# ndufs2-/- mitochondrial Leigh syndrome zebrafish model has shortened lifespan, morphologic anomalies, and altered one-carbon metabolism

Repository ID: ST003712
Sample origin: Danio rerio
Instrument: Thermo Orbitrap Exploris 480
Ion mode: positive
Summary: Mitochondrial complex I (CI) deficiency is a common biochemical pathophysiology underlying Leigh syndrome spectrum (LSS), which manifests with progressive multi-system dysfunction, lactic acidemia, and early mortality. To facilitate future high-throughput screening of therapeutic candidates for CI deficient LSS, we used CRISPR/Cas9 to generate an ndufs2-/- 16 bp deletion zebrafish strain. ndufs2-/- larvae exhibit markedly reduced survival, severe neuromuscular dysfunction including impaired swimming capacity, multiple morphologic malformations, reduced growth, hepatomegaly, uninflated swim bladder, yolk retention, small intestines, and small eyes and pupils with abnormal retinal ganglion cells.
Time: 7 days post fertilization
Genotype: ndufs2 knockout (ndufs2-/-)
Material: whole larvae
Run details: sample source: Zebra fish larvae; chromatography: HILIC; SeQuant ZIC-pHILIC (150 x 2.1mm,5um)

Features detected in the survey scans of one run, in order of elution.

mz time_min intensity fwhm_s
144.928 14.00 2.7e5 92
452.882 14.00 1.3e5 82
374.904 14.05 2.1e5 90
315.971 14.05 1.1e5 95
104.992 14.05 8.1e4 99
161.050 14.07 8.3e4 79
151.116 14.07 8.3e4 109
258.023 14.09 1.3e5 106
1049.541 14.09 8.8e4 29
307.019 14.09 8.7e4 92
468.856 14.12 1.1e5 92
390.878 14.14 1.5e5 88
357.982 14.14 1.1e5 88
298.995 14.14 9.9e4 92
186.035 14.17 8.4e5 62
132.066 14.17 8.1e5 16
160.902 14.17 1.9e5 95
298.945 14.17 1.5e5 89
189.074 14.17 8.4e4 105
212.096 14.19 1.0e6 17
89.071 14.19 1.0e6 23
162.034 14.24 3.5e5 116
335.016 14.24 1.6e5 88
1049.359 14.24 9.5e4 10
263.082 14.26 1.9e5 102
221.072 14.26 1.6e5 96
962.163 14.29 1.1e5 26
317.990 14.31 9.5e4 95
171.150 14.36 1.2e6 22
293.005 14.36 8.1e4 95
1049.268 14.36 8.0e4 14
170.129 14.41 1.5e6 13
179.061 14.41 5.5e5 109
240.012 14.43 2.2e5 106
132.066 14.45 8.1e5 7
128.954 14.45 1.7e5 92
961.745 14.45 8.6e4 7
